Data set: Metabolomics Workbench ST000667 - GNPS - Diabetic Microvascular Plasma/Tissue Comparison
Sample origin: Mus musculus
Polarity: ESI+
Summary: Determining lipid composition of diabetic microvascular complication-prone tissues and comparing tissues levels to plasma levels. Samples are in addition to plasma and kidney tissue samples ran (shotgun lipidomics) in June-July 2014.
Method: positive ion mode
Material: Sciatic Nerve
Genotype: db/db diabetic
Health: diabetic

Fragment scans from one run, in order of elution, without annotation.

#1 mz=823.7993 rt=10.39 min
mz	Int.
523.4697	19
524.4733	30
549.4854	65
550.4882	100
551.5006	25
552.5042	46
577.5158	19
578.5201	43
806.7253	3

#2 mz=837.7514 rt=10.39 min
mz	Int.
59.0639	2
237.2143	2
239.2316	2
522.4761	3
523.4689	7
524.4712	10
537.4899	3
538.4923	9
549.4843	27
550.4874	36
551.4998	10
552.5026	24
563.5010	4
564.5090	15
566.5434	4
575.4861	3
577.5140	6
577.5354	5
578.5207	24
581.5181	2
592.5521	6
837.7558	100

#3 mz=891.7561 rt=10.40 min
mz	Int.
59.0635	100
60.0647	10
549.4844	9
551.4966	12
563.4930	4
575.4907	11
575.5095	14
888.9263	9
888.9686	5

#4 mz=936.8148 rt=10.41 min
mz	Int.
80.0493	3
339.2902	2
577.4999	4
589.5199	2
591.5278	4
601.5187	4
603.5316	10
625.5114	3
627.5210	2
637.5206	4
649.5065	7
651.5235	6
853.7219	4
854.7286	100
854.7804	2
919.7548	2

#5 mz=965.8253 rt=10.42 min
mz	Int.
59.0625	6
880.7360	43
883.7479	6
921.7151	5
948.6792	2
948.6987	7
965.8217	100

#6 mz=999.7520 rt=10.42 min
mz	Int.
116.9683	5
195.0369	100
575.5178	9
576.5176	3
577.5161	4
578.5049	3
603.5606	6
604.5388	3
849.7750	5
879.7269	4
922.6868	3
923.6679	4
939.7435	9
957.7249	3
957.7598	5
982.6642	11
982.6929	8
999.7415	65

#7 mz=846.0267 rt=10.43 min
mz	Int.
149.1382	22
184.0757	100
390.6715	36
548.4800	21
573.4902	11
660.5954	66

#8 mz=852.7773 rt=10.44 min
mz	Int.
264.2349	1
550.4856	2
551.4949	4
552.5004	8
553.5058	9
554.5095	10
555.5150	7
575.5004	1
576.5024	7
577.5082	19
578.5105	29
579.5144	21
580.5280	3
581.5323	4
606.5408	1
607.5577	1
835.7524	1
852.7753	100

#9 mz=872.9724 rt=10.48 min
mz	Int.
184.0727	8
263.2387	3
551.4867	2
573.4875	39
575.5013	100
577.5203	11
599.4993	64
601.5140	32
603.5360	2
687.6212	11
837.7605	3
855.7206	5
855.7495	15
870.0121	2

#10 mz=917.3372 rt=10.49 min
mz	Int.
59.0635	13
611.8766	5
612.8826	69
613.8904	38
614.8993	4
917.3398	100

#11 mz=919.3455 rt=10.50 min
mz	Int.
613.8892	35
614.8914	63
615.8943	4
919.3500	100

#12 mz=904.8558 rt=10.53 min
mz	Int.
59.0634	15
265.2520	4
577.5145	4
579.5244	3
599.4991	9
600.5065	5
601.5111	29
602.5151	45
603.5239	89
604.5283	99
605.5359	100
606.5441	64
607.5461	37
608.5546	4
627.5328	5
629.5464	4
630.5407	4
869.7715	4
883.7697	5
886.7803	3
887.7824	39
901.8942	4

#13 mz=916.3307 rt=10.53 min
mz	Int.
59.0637	46
265.2484	4
589.5026	6
590.5212	9
600.5052	9
601.5183	43
602.5192	68
603.5312	10
604.5366	7
611.8763	62
612.8792	40
613.8901	19
615.5322	42
616.5363	87
617.5490	44
618.5527	75
619.5490	5
630.5527	9
898.7891	38
905.7534	65
912.8313	5
916.3326	100

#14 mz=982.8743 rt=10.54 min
mz	Int.
100.1133	8
263.2341	1
571.4865	1
575.5039	2
577.5306	3
599.5043	11
601.5146	17
602.5197	4
603.5314	13
604.5349	3
625.5185	2
627.5291	19
629.5449	20
631.5671	6
848.7777	1
909.7733	2
922.6946	1
922.7167	3
926.7827	1
965.6948	1
965.8061	1
982.8694	100

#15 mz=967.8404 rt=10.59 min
mz	Int.
59.0634	6
339.2888	1
577.5107	1
578.5161	3
599.4850	2
601.5254	6
603.5319	1
615.5324	8
615.5553	1
617.5507	6
627.5447	1
629.5425	2
882.7595	16
885.5126	1
885.7645	4
923.7328	5
931.6995	2
932.8983	1
950.6993	1
950.7144	3
950.7460	1
967.8374	100

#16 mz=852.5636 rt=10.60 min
mz	Int.
550.4868	3
551.5018	19
552.5045	40
553.5087	16
577.5174	40
578.5209	100
579.5242	45

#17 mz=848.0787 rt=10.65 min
mz	Int.
547.4725	51
549.4864	97
550.4825	100
550.5104	8
573.4978	39
573.5181	8
574.4814	17
574.5005	92
575.5004	31
576.4962	63
576.5212	34
577.5064	16
593.0601	24
601.5209	24
662.5925	42
662.6235	68
830.7151	38

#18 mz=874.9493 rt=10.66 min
mz	Int.
265.2547	2
573.4863	4
575.4994	100
577.5148	73
601.5148	90
603.5314	20
689.6390	9
857.7506	14

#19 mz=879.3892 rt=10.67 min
mz	Int.
265.2512	2
575.4980	5
576.5029	18
577.5110	46
578.5186	87
579.5221	100
580.5311	17
581.5377	14
603.5308	15
604.5345	61
605.5379	78
606.5450	8
607.5521	4
861.7778	5

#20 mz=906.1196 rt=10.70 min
mz	Int.
577.5065	3
578.5111	3
601.5156	4
602.5192	17
603.5255	43
604.5327	76
605.5381	100
606.5422	89
607.5538	27
608.5566	21
631.5533	4
632.5568	3
888.7953	14
902.9135	3

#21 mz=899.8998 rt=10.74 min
mz	Int.
263.2306	5
265.2498	15
279.2740	5
563.5045	10
575.5038	22
577.5156	66
589.5167	41
591.5309	99
593.5482	22
599.4972	28
599.5200	5
600.5065	57
601.5188	49
602.5190	80
603.5329	100
605.5460	34
616.5352	6
617.5466	78
619.5645	9
631.5490	7
882.7530	31
882.8036	5

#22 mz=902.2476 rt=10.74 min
mz	Int.
265.2524	2
575.5010	3
577.5147	2
601.5165	52
602.5183	4
603.5320	100
604.5361	2
605.5473	43
629.5461	5
885.7874	9

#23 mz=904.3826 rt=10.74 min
mz	Int.
265.2534	2
576.5032	3
578.5183	2
601.5158	27
602.5193	53
603.5303	59
604.5336	100
605.5449	31
606.5500	45
607.5552	4
630.5502	5
886.7880	11

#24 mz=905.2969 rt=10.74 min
mz	Int.
577.5074	2
601.5161	10
602.5200	37
603.5262	62
604.5350	82
605.5396	100
606.5502	33
607.5538	36
630.5502	3
631.5554	4
887.7926	12

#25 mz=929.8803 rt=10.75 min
mz	Int.
263.2371	4
265.2525	3
339.2887	4
599.5005	7
600.5035	13
601.5158	50
602.5194	72
603.5316	31
604.5347	50
605.5463	10
606.5514	15
627.5316	17
628.5357	32
629.5474	69
630.5500	100
631.5634	49
632.5655	78
634.5811	4
656.5664	5
894.7944	10
912.8038	61
926.8358	7

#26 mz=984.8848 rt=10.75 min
mz	Int.
100.1130	7
600.5083	5
601.5205	20
602.5197	29
603.5375	14
604.5371	27
606.5325	3
606.5573	6
627.5402	8
628.5339	10
628.5581	3
629.5494	25
630.5552	33
631.5656	18
632.5682	26
850.7881	3
912.7968	4
912.8182	3
929.8366	3
967.8290	5
967.8848	3
984.8890	100

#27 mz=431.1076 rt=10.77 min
mz	Int.
116.9678	19
134.9799	4
195.0357	88
237.0830	100

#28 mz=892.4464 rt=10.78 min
mz	Int.
575.5008	4
576.5044	8
577.5162	10
578.5215	17
589.5173	9
590.5211	19
591.5331	52
592.5365	100
593.5434	17
594.5505	12
603.5336	25
604.5364	57
605.5448	11
606.5524	12
617.5477	10
618.5529	24
619.5580	4
620.5676	3
874.7868	5

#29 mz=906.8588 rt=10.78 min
mz	Int.
59.0637	20
576.4985	5
577.5092	5
578.5147	4
579.5190	4
591.5273	4
592.5324	8
602.5144	7
603.5267	28
604.5300	65
605.5379	86
606.5426	100
607.5497	85
608.5573	20
609.5635	13
618.5447	3
632.5642	7
633.5675	7
871.7733	3
888.7991	3
889.8002	13
903.9125	3

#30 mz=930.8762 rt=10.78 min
mz	Int.
600.5052	11
601.5147	36
602.5212	38
603.5269	50
604.5352	27
605.5411	34
606.5547	19
607.5541	20
617.5461	4
627.5337	7
628.5360	24
629.5436	51
630.5523	69
631.5584	100
632.5666	49
633.5732	62
634.5851	4
635.5845	5
657.5672	5
895.8011	9
913.8098	58
927.8704	4

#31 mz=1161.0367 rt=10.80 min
mz	Int.
264.2690	3
612.6058	4
614.6218	2
630.6170	13
632.6378	3
648.6219	3
878.8141	2
1100.7876	5
1143.0215	100
1161.0275	70

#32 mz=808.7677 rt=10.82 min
mz	Int.
184.0732	5
264.2669	4
505.2957	9
509.4713	12
509.5063	9
535.5054	100
537.5217	74
549.4745	4
549.4905	18
549.5241	4
551.5142	14
563.5362	36
563.5742	8
724.6896	19
724.7203	18
790.6190	9
791.7289	9
791.7584	11
791.8139	5
797.7625	17
797.7981	32
808.7587	59

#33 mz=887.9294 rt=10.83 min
mz	Int.
239.2389	5
265.2534	9
267.2678	6
313.2757	4
341.3068	4
551.5023	10
575.6703	4
577.5134	52
579.5286	41
587.5369	38
588.5400	69
589.5529	42
590.5536	86
601.5139	12
602.5189	31
603.5271	28
603.6052	5
605.5433	100
607.1576	4
607.5615	5
631.5667	7
870.7899	34

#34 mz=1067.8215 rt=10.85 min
mz	Int.
116.9678	4
195.0357	31
605.5436	5
835.6642	4
873.7094	2
879.8143	27
883.7499	12
883.7836	11
883.8234	4
905.8484	17
909.7559	31
909.7845	100
909.8323	9
1050.0179	14

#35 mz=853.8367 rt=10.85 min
mz	Int.
551.4998	8
552.5039	19
579.5319	15
580.5349	33
780.7531	2
851.0794	1
853.8280	100

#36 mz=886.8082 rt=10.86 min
mz	Int.
563.5419	5
580.5297	6
587.5371	79
589.5518	100
599.5087	6
601.5109	27
613.5541	6
627.5294	8
629.5382	5
869.7883	32
883.7677	35
883.9542	4

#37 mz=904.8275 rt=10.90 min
mz	Int.
265.2529	9
267.2685	3
339.2893	5
341.3054	5
575.5007	14
577.5156	32
601.6001	4
603.5295	94
604.5632	5
604.9327	4
605.1405	9
605.5445	100
606.5842	7
606.9512	7
607.1576	10
607.3535	8
607.5595	26
631.5625	38
633.5789	4
887.8011	22
901.9224	9
904.8234	59

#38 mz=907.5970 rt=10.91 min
mz	Int.
265.2523	2
577.5132	5
578.5190	5
579.5229	4
603.5304	17
604.5358	56
605.5410	93
606.5496	94
607.5551	100
608.5589	37
609.5682	8
610.5726	3
631.5635	2
632.5662	4
633.5689	8
634.5755	3
889.8037	3

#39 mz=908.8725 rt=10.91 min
mz	Int.
577.5142	2
578.5189	5
579.5236	6
580.5298	3
603.5276	3
604.5355	19
605.5394	52
606.5446	88
607.5513	100
608.5578	86
609.5608	56
610.5724	8
611.5728	5
633.5714	5
634.5737	7
635.5787	6
891.8131	5

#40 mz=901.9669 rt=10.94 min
mz	Int.
577.5192	7
591.5302	8
593.5491	8
599.4988	3
600.5020	5
601.5170	54
602.5204	100
603.5322	27
604.5334	60
605.5480	8
619.5658	9
866.7546	3
884.7771	17
898.8956	2

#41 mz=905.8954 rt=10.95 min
mz	Int.
263.2381	2
265.2535	4
341.3050	2
575.5025	6
576.5053	10
577.5185	7
578.5211	12
603.5319	74
604.5354	98
605.5470	78
606.5499	100
607.5663	22
608.5667	39
631.5638	10
632.5674	22
634.5818	2
888.8055	12
902.9206	6

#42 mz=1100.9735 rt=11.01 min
mz	Int.
521.4528	1
545.4500	2
547.4678	8
549.4822	8
551.4976	3
571.4676	2
573.4828	15
575.4986	16
577.5157	6
599.5046	2
601.5129	4
603.5309	2
801.6924	6
803.7107	6
827.7044	26
829.7219	10
844.7346	1
855.7406	4
906.7485	1
936.7884	1
1083.9377	6
1100.9714	100

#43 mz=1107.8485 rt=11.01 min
mz	Int.
195.0360	100
237.0798	5
549.4884	4
573.4952	14
575.4977	4
803.7076	6
825.7975	15
826.8279	16
827.6911	12
829.7072	9
850.7175	6
867.7653	21
911.8140	6
913.7597	10
913.7962	36
913.8766	5
923.7836	4
923.8219	4
925.8028	13
935.8029	7
949.8123	17
949.8498	6

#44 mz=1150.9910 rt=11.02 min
mz	Int.
313.2722	1
547.4698	2
549.4852	11
551.5017	10
569.4551	1
571.4659	2
573.4829	4
575.4999	5
577.5181	7
595.4670	1
597.4863	2
599.4981	2
601.5167	3
603.5359	2
829.7217	2
851.7086	15
853.7233	10
855.7281	1
877.7194	12
879.7337	4
1133.9778	2
1150.9877	100

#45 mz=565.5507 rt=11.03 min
mz	Int.
57.0732	2
71.0872	1
113.1359	2
116.9718	1
127.1538	1
195.0358	13
226.2610	1
268.9533	3
310.9995	2
329.0024	2
353.0293	1
371.0520	19
565.5491	100

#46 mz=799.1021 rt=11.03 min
mz	Int.
217.0189	53
393.0316	2
411.0450	100
503.5532	2
587.0694	5
605.0728	32
725.6965	11
796.2434	2
799.1006	17

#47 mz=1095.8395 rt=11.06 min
mz	Int.
116.9685	5
195.0366	67
237.0825	2
650.6383	3
685.5844	2
771.5538	3
901.6957	4
901.8398	2
907.8290	3
911.8007	30
911.8351	4
912.7778	5
912.7928	3
913.7959	8
913.8370	5
937.8101	36
937.8474	5
1000.7955	4
1030.8075	4
1030.8428	8
1078.0082	4
1095.8397	100

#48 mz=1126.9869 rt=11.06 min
mz	Int.
237.0835	6
238.0870	1
261.2210	2
547.4731	2
549.4849	3
551.5038	2
571.4702	6
573.4843	15
575.4990	15
577.5156	7
597.4855	2
599.5018	9
601.5160	7
603.5314	4
827.7058	12
829.7234	8
835.7052	1
853.7246	31
855.7390	21
881.7631	2
1109.9662	4
1126.9877	100

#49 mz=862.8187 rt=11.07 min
mz	Int.
537.5210	2
561.5222	17
563.5354	100
565.5516	89
575.4977	14
577.5157	11
589.5510	70
591.5677	12
603.5317	14
845.7800	14
855.8550	4
862.8152	87

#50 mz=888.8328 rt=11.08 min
mz	Int.
563.5388	5
565.5452	2
573.4846	2
587.5350	13
589.5518	92
591.5676	90
601.5136	14
603.5318	13
615.5677	7
617.5822	6
629.5427	2
871.8118	25
888.8293	100

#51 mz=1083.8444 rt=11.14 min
mz	Int.
116.9693	5
195.0365	91
1083.8430	100

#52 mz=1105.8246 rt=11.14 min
mz	Int.
217.0175	5
550.4882	3
551.4945	2
576.5056	4
577.5093	3
578.5118	3
831.7291	2
832.7257	3
849.6851	2
869.8866	3
911.8004	100
938.8175	3
1105.8242	51

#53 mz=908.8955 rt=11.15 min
mz	Int.
561.5577	4
577.5177	3
578.5174	11
579.5239	13
605.5475	25
606.5505	81
607.5554	100
608.5666	38
609.5688	43
633.5792	3
634.5800	11
635.5864	15
891.8184	3
905.9299	2

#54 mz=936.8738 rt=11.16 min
mz	Int.
577.5074	2
578.5101	2
579.5183	2
604.5339	2
605.5378	6
606.5421	9
607.5488	8
608.5579	4
609.5623	3
632.5657	2
633.5697	4
634.5786	10
635.5836	11
636.5858	10
637.5939	9
638.6031	3
639.6068	1
661.5940	1
662.6019	3
663.6104	3
854.7288	2
936.8688	100

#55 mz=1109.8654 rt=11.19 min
mz	Int.
116.9687	6
195.0362	99
790.2156	8
790.7073	2
925.8173	2
951.8347	2
963.8171	3
1106.3892	2
1109.8563	100

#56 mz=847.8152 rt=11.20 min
mz	Int.
263.2369	6
311.2670	6
547.4679	16
547.4858	5
548.4720	32
549.4841	36
550.4895	46
552.4980	6
565.5595	10
573.4862	31
574.4880	76
575.5005	53
576.5023	100
578.5112	4
591.5801	8
601.5189	4
601.5396	9
602.5152	22
604.5358	4
662.6154	26
789.6157	12
830.7352	22

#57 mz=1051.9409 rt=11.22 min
mz	Int.
59.0633	3
116.9719	1
195.0362	9
522.4651	1
551.5036	4
552.5078	2
639.4876	1
681.5437	5
683.5275	1
683.5585	4
709.5780	2
853.8426	3
853.8677	2
856.8308	2
857.7349	1
857.8457	5
857.8876	2
984.7766	1
1000.8041	2
1007.8583	1
1016.8549	2
1051.9277	100

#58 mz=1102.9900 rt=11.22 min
mz	Int.
261.2190	1
313.2742	1
547.4671	7
549.4854	9
551.4981	9
573.4846	20
575.5013	15
577.5164	21
579.5385	1
601.5158	2
603.5301	2
803.7018	2
805.7104	1
811.6798	1
811.7155	2
829.7205	32
831.7386	2
857.7383	1
857.7661	1
908.7712	1
1085.9591	4
1102.9866	100

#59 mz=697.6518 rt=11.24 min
mz	Int.
59.0634	100
205.0971	14
222.7853	11
222.8885	11
227.1687	22
577.5027	64
599.5092	6

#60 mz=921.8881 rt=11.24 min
mz	Int.
549.4877	8
550.4890	11
577.5151	37
578.5206	58
591.5330	6
592.5367	9
605.5474	37
606.5525	69
608.5654	4
619.5649	40
620.5663	77
621.5796	54
622.5825	100
633.5783	4
634.5804	10
647.5930	35
648.5988	73
649.6085	5
650.6143	13
675.6259	3
676.6308	7
904.8371	3

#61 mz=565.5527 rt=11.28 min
mz	Int.
71.0869	1
85.1020	1
109.1012	1
116.9712	2
127.1519	1
195.0359	25
268.9518	2
309.3267	3
310.9887	6
329.0073	15
371.0544	36
371.1468	2
371.1712	3
565.5488	100

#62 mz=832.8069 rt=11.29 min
mz	Int.
263.2265	1
533.5281	16
533.5518	2
533.8406	1
535.5026	1
535.5438	45
535.5750	1
559.5406	37
561.4748	3
561.5553	19
573.4807	6
589.5881	9
589.6094	3
647.6247	2
668.8423	1
691.6395	2
745.4726	8
815.7292	3
815.7978	3
815.8751	4
832.8038	100

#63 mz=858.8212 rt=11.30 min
mz	Int.
369.3507	12
370.3516	9
535.5359	10
559.5411	34
561.4818	4
561.5590	56
563.5663	5
573.4828	5
585.5536	14
587.5717	12
601.5110	4
673.6217	6
738.5662	8
738.5994	4
756.5656	3
782.7512	7
797.5917	3
841.7060	3
841.7934	9
855.8264	8
855.8584	7
858.8155	100
